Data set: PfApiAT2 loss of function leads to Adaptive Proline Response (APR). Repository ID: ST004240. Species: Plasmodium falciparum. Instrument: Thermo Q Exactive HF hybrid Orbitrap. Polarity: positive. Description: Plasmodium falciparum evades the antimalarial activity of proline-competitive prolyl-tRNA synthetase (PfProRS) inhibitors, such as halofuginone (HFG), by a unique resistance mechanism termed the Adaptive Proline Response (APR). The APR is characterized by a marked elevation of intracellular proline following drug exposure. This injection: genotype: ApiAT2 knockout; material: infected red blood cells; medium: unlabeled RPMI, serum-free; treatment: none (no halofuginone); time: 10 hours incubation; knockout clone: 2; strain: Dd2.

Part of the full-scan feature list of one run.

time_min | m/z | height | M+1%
5.58 | 82.951 | 2.7e5 | -
5.58 | 79.835 | 4.5e5 | -
5.58 | 601.519 | 2.9e5 | 43
5.59 | 108.081 | 5.4e5 | -
5.59 | 79.611 | 5.0e5 | -
5.60 | 732.552 | 1.7e6 | 46
5.60 | 79.836 | 1.5e6 | -
5.60 | 730.537 | 1.8e6 | 37
5.60 | 728.521 | 8.1e5 | 51
5.60 | 360.362 | 7.4e5 | 32
5.62 | 720.543 | 3.3e6 | 19
5.62 | 79.836 | 1.3e6 | -
5.62 | 577.519 | 1.1e6 | 45
5.62 | 79.612 | 9.9e5 | -
5.62 | 79.948 | 6.3e5 | -
5.62 | 575.503 | 6.0e5 | 41
5.62 | 79.724 | 3.6e5 | -
5.62 | 736.489 | 2.8e5 | -
5.63 | 712.489 | 5.6e5 | 41
5.63 | 136.062 | 8.5e5 | 8
5.63 | 79.388 | 5.3e5 | -
5.63 | 344.227 | 5.1e5 | -
5.63 | 573.487 | 2.9e5 | -
5.64 | 704.521 | 2.3e6 | 44
5.64 | 702.505 | 7.9e5 | 47
5.66 | 118.065 | 8.5e5 | -
5.66 | 700.490 | 5.7e5 | 48
5.66 | 76.722 | 3.6e5 | -
5.66 | 688.490 | 2.6e6 | 41
5.66 | 108.081 | 7.3e5 | -
5.66 | 581.308 | 3.1e5 | 33
5.66 | 599.319 | 2.9e5 | 27
5.67 | 616.175 | 3.4e6 | 43
5.67 | 339.288 | 2.8e6 | 23
5.67 | 686.474 | 2.2e6 | 43
5.67 | 676.489 | 6.2e5 | 40
5.67 | 549.488 | 3.2e5 | 41
5.67 | 732.515 | 4.7e5 | 43
5.67 | 535.400 | 2.7e5 | 64
5.68 | 662.475 | 1.4e6 | 40
